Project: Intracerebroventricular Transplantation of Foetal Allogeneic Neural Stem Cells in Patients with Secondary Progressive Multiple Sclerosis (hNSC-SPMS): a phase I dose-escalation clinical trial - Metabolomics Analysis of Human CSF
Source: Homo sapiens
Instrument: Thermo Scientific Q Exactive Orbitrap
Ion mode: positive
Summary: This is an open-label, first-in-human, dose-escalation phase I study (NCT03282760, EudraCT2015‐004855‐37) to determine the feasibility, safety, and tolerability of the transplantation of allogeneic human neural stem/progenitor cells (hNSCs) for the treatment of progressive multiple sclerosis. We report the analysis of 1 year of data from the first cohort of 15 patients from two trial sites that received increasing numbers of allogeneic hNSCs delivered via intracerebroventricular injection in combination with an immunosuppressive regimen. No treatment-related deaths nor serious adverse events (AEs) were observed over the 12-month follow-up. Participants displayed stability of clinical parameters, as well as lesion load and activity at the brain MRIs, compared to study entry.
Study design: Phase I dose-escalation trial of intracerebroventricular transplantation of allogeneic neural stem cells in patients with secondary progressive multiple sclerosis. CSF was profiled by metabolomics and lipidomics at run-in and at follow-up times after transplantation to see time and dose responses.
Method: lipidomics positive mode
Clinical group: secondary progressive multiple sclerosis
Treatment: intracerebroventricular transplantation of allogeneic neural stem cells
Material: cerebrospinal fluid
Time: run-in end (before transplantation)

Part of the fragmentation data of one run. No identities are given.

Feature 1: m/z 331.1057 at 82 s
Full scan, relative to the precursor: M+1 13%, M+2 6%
```
229.0015 / 1000
168.9156 / 507
153.0718 / 567
104.9923 / 782
61.9646 / 461
```

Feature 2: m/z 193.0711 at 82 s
```
169.0524 / 1000
169.0354 / 716
159.1248 / 417
134.1524 / 376
103.0255 / 331
93.0497 / 438
```

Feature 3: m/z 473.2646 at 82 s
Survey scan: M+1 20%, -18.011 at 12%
```
241.6894 / 516
231.4050 / 481
146.3691 / 438
141.5863 / 410
130.1764 / 437
100.0109 / 502
67.5924 / 434
61.8167 / 365
61.0722 / 334
59.0613 / 1000
```

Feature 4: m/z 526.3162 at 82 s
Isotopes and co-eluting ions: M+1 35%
```
139.5580 / 876
124.4039 / 868
89.4542 / 1000
63.0771 / 706
59.7120 / 812
59.6421 / 688
```

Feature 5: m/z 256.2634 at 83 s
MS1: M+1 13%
```
256.2638 / 1000
126.6814 / 330
116.2597 / 331
109.5819 / 309
75.9396 / 304
64.7759 / 341
57.2585 / 294
54.9442 / 288
```

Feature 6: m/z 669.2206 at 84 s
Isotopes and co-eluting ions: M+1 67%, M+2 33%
```
466.2620 / 581
338.6615 / 704
296.2863 / 574
273.3370 / 598
108.0294 / 573
59.0612 / 1000
```

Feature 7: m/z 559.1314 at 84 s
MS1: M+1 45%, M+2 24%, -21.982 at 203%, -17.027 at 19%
```
309.8466 / 775
286.7140 / 872
267.9174 / 787
264.1387 / 1000
70.9626 / 759
```

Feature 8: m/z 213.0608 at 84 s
```
171.0309 / 444
171.0142 / 1000
126.9512 / 441
51.9134 / 408
```

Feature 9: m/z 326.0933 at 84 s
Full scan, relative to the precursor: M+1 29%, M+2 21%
```
261.0297 / 1000
182.0566 / 181
162.1637 / 173
86.9329 / 177
68.9647 / 178
```

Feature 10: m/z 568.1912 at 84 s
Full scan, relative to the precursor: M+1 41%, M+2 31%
```
475.9110 / 986
234.0990 / 1000
153.1104 / 845
145.0904 / 946
```

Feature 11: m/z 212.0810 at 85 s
```
170.0530 / 809
170.0352 / 1000
166.2061 / 547
161.1913 / 524
87.0407 / 519
```

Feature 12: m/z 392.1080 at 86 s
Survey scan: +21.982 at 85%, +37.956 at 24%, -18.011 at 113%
```
359.0300 / 424
310.3866 / 443
302.0557 / 488
284.7373 / 419
259.0515 / 387
256.7393 / 396
225.0430 / 389
220.1047 / 425
91.0579 / 1000
```

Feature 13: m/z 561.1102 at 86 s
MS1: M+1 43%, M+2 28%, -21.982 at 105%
```
561.1063 / 1000
515.0205 / 839
410.1628 / 744
146.1795 / 753
76.9418 / 603
58.9499 / 599
55.9118 / 543
```

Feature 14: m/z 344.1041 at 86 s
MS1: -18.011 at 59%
```
302.0601 / 1000
301.0603 / 276
286.0089 / 204
276.9136 / 153
122.8608 / 155
85.8817 / 143
```

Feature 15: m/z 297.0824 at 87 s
```
283.0302 / 1000
281.0791 / 21
281.0508 / 296
266.9994 / 157
265.0208 / 47
227.0219 / 20
225.0430 / 136
91.0580 / 217
73.0478 / 95
```

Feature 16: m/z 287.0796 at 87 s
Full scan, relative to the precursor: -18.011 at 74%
```
272.9530 / 73
247.0116 / 212
245.0329 / 169
229.0013 / 518
227.0408 / 514
227.0220 / 1000
201.9172 / 72
154.9241 / 90
103.1419 / 75
69.0017 / 68
50.0129 / 58
```

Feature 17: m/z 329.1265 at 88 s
```
245.0330 / 192
229.0019 / 411
227.0218 / 1000
223.0751 / 145
104.9927 / 716
```

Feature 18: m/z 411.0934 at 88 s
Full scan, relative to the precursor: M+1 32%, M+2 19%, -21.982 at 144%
```
411.0937 / 1000
377.1259 / 15
351.1638 / 15
169.3957 / 13
151.3857 / 12
123.3890 / 13
67.7157 / 12
66.3065 / 12
```

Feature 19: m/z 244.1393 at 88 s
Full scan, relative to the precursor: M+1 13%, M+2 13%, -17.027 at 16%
```
202.0923 / 26
184.0819 / 64
179.0764 / 715
161.0659 / 919
160.0455 / 282
143.0556 / 21
142.0350 / 623
137.0296 / 625
124.0252 / 23
119.0192 / 1000
101.0087 / 81
```

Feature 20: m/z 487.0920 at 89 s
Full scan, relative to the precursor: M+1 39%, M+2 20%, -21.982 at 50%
```
343.2947 / 989
281.3262 / 1000
234.1979 / 916
225.2802 / 885
157.8593 / 968
141.8649 / 939
73.0737 / 835
```

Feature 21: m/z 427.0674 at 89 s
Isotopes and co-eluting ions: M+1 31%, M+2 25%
```
315.3323 / 1000
195.9261 / 959
193.9183 / 925
192.0917 / 839
130.0104 / 971
84.8853 / 798
59.0701 / 652
```

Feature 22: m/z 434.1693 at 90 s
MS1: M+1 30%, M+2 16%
```
360.0280 / 1000
345.9767 / 641
223.0619 / 522
91.0581 / 689
73.0475 / 598
62.9824 / 423
```

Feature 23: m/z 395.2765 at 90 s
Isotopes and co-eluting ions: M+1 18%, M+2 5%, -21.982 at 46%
```
395.2756 / 1000
300.9359 / 145
210.1203 / 161
207.9791 / 131
82.0822 / 118
77.0512 / 114
```

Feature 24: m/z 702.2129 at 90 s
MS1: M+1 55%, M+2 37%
```
551.2718 / 778
467.2681 / 807
362.1351 / 896
359.0303 / 736
355.0717 / 947
330.8308 / 831
299.0625 / 1000
285.0100 / 792
74.0933 / 741
73.0476 / 599
55.9762 / 618
```

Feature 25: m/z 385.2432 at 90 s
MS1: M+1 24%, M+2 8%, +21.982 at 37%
```
348.1172 / 606
175.0448 / 1000
147.1907 / 624
124.0103 / 585
124.0003 / 581
56.9211 / 595
```

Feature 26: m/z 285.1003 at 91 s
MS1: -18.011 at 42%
```
247.0116 / 36
229.0194 / 137
228.9993 / 35
227.0402 / 1000
227.0212 / 156
226.0442 / 91
225.0619 / 549
225.0426 / 949
159.2053 / 26
115.8560 / 21
109.1017 / 32
95.0858 / 29
85.1015 / 30
81.0707 / 21
67.0552 / 26
57.0708 / 29
```

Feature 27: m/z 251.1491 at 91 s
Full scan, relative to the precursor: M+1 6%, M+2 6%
```
209.1023 / 216
169.0346 / 31
167.0555 / 1000
149.0450 / 138
135.0805 / 23
```

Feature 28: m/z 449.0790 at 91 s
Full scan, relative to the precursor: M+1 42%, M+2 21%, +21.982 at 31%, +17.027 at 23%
```
363.0223 / 383
361.0259 / 259
344.9771 / 269
306.0185 / 88
274.0806 / 83
175.0972 / 77
169.0520 / 106
167.0556 / 95
93.0545 / 221
91.0581 / 1000
73.0475 / 236
```

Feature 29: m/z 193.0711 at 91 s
```
171.0314 / 177
170.0538 / 171
170.0350 / 154
169.0526 / 1000
169.0349 / 592
151.0419 / 173
151.0239 / 159
51.9200 / 42
```

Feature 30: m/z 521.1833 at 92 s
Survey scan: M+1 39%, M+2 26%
```
463.4123 / 25
449.4098 / 26
322.7360 / 25
299.0634 / 41
256.9386 / 24
190.9983 / 22
150.1796 / 22
121.9954 / 24
108.9643 / 24
91.0131 / 24
59.0613 / 1000
```

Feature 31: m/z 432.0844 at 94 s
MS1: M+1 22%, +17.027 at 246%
```
362.0267 / 707
361.0280 / 193
295.2383 / 125
281.1473 / 129
169.0526 / 158
168.0561 / 158
167.0554 / 148
155.8055 / 139
92.0571 / 212
91.0582 / 1000
73.0474 / 247
68.0552 / 111
54.0570 / 93
```

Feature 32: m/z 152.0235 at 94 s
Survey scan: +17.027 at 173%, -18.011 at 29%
```
114.4882 / 736
92.1611 / 1000
82.2590 / 674
74.8619 / 702
65.3309 / 704
57.8960 / 637
```

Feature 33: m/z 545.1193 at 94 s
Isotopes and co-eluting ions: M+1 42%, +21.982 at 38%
```
487.0752 / 725
485.0967 / 1000
469.0673 / 759
254.7137 / 416
161.1901 / 450
```

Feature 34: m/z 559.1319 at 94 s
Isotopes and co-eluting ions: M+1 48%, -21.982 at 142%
```
307.4962 / 1000
131.3956 / 981
66.9351 / 883
63.3385 / 943
55.5058 / 848
53.9984 / 843
51.9768 / 765
```

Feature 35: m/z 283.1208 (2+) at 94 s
```
301.0592 / 124
285.0078 / 20
227.0220 / 117
225.0427 / 1000
223.0635 / 577
207.0315 / 20
```

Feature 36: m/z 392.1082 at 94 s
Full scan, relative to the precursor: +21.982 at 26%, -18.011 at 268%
```
360.0291 / 252
348.7857 / 254
302.0586 / 1000
301.0582 / 604
300.0604 / 469
229.0167 / 264
228.0396 / 905
227.0400 / 930
226.0626 / 554
226.0434 / 601
225.0628 / 667
225.0428 / 545
224.0625 / 960
223.0632 / 396
205.9313 / 218
169.0520 / 414
168.0553 / 458
167.0555 / 474
149.0239 / 224
134.1377 / 216
91.0578 / 912
73.0476 / 392
```

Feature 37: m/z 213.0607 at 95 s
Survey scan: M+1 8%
```
171.0473 / 166
171.0317 / 1000
171.0141 / 714
117.1165 / 82
```

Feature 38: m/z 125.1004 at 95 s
```
120.0205 / 1000
107.0614 / 775
83.0611 / 598
```

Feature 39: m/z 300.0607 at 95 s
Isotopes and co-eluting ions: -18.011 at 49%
```
300.0623 / 1000
286.0294 / 112
284.0266 / 55
282.0519 / 50
269.9966 / 18
251.2383 / 9
233.8813 / 11
161.0574 / 9
91.0580 / 25
66.0758 / 8
```

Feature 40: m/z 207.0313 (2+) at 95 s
```
227.0215 / 202
225.0428 / 1000
215.2802 / 44
194.8658 / 41
172.6296 / 42
167.0558 / 372
162.4230 / 41
161.0473 / 58
143.8988 / 39
143.0363 / 50
141.8139 / 44
128.8567 / 35
118.1928 / 40
83.7676 / 39
61.6507 / 34
60.6570 / 34
54.3480 / 32
```

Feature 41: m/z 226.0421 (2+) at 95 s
```
248.0112 / 29
230.0204 / 122
230.0003 / 28
228.0409 / 1000
226.0432 / 666
180.0782 / 21
162.0672 / 33
161.0470 / 25
143.0365 / 69
142.0350 / 29
119.0189 / 33
```

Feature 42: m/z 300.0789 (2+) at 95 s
```
302.0597 / 1000
286.0288 / 161
284.0269 / 89
282.0512 / 69
269.9987 / 25
91.0581 / 27
```

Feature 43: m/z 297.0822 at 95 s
```
283.0302 / 1000
281.0504 / 379
266.9989 / 219
265.0200 / 50
251.0049 / 39
225.0427 / 162
91.0580 / 148
73.0476 / 130
```

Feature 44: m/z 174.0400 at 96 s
```
169.0346 / 1000
127.8883 / 125
89.6116 / 109
77.6024 / 123
68.5082 / 114
56.6623 / 103
50.3138 / 99
```

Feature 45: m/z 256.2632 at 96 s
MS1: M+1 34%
```
256.2626 / 1000
223.1249 / 163
137.8531 / 169
```

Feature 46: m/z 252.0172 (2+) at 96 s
```
249.0105 / 35
247.0118 / 97
230.9992 / 40
229.0205 / 64
229.0015 / 199
210.1038 / 280
209.1024 / 70
177.9243 / 25
168.0555 / 1000
167.0555 / 592
150.0459 / 109
149.0456 / 33
146.2200 / 28
118.9111 / 23
109.7841 / 24
102.0349 / 23
89.7148 / 25
84.7042 / 28
65.4729 / 26
61.9497 / 24
53.9880 / 24
```

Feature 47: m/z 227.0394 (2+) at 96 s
```
247.0115 / 47
229.0372 / 61
229.0013 / 92
227.0407 / 105
209.1022 / 44
169.0347 / 66
167.0554 / 1000
149.0449 / 123
144.0327 / 26
```

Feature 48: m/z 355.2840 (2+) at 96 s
```
373.0793 / 27
303.0206 / 89
285.0095 / 708
268.9781 / 72
141.1273 / 20
97.1017 / 29
95.0859 / 21
91.0580 / 1000
81.0706 / 21
73.0476 / 362
71.0864 / 30
57.0708 / 25
```

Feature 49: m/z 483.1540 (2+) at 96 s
```
506.4527 / 459
377.6974 / 426
344.9730 / 412
302.0573 / 876
301.0567 / 536
300.0609 / 681
299.0587 / 387
265.7645 / 499
230.0733 / 395
226.0619 / 393
225.0607 / 1000
224.0652 / 714
223.0640 / 458
216.9531 / 344
171.8337 / 391
156.8105 / 397
147.2531 / 404
100.5911 / 414
94.1851 / 345
91.0580 / 793
86.3212 / 342
72.2347 / 366
```

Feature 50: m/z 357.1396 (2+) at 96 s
```
299.0616 / 1000
287.0071 / 53
283.0303 / 85
281.0506 / 44
93.0549 / 23
91.0580 / 163
73.0476 / 29
```

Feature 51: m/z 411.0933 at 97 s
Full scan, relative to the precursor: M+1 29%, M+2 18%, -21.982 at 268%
```
411.0935 / 1000
396.0655 / 18
362.0268 / 19
277.2900 / 14
154.1267 / 14
151.9030 / 14
92.0572 / 15
65.0363 / 11
```

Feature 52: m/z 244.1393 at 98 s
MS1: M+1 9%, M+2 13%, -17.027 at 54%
```
228.0402 / 42
226.0630 / 29
221.1245 / 26
202.0931 / 27
184.0819 / 64
179.0764 / 781
179.0415 / 24
161.0659 / 908
160.0456 / 327
142.0350 / 654
137.0295 / 662
124.0248 / 23
119.0192 / 1000
101.0087 / 124
```

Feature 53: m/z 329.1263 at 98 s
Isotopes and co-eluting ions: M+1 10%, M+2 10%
```
327.2470 / 152
247.0092 / 166
229.0000 / 234
227.0217 / 1000
104.9928 / 269
52.0184 / 112
```

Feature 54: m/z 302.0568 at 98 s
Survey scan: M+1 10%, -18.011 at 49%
```
302.0598 / 1000
226.0436 / 97
224.0640 / 86
221.1292 / 66
147.0876 / 64
```

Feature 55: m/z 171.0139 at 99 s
```
162.1922 / 369
140.1364 / 347
89.0716 / 1000
50.9048 / 272
```

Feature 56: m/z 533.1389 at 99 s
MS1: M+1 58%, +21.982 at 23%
```
364.3799 / 896
341.9912 / 1000
245.1462 / 913
57.0617 / 807
```

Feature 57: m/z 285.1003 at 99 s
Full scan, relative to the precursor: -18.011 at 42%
```
268.9789 / 32
247.0106 / 22
229.0201 / 120
229.0003 / 44
227.0403 / 969
227.0211 / 196
226.0437 / 90
225.0619 / 523
225.0426 / 1000
224.0650 / 36
```

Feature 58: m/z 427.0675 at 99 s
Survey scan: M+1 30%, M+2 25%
```
128.3461 / 767
117.2028 / 1000
81.2279 / 710
62.8908 / 688
55.5937 / 611
50.0072 / 628
```

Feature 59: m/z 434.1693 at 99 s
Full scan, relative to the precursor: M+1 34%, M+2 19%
```
416.8533 / 496
411.8861 / 469
313.0260 / 414
233.9741 / 416
223.0654 / 518
171.1843 / 406
167.0569 / 473
91.0580 / 1000
50.0497 / 346
```

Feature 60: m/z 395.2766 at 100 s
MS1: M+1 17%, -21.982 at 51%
```
395.2773 / 1000
209.1158 / 182
167.2986 / 123
135.2991 / 135
125.9812 / 119
105.2467 / 125
90.5957 / 137
77.1471 / 120
68.6956 / 128
61.3170 / 117
58.2277 / 119
56.8350 / 115
54.3906 / 107
```
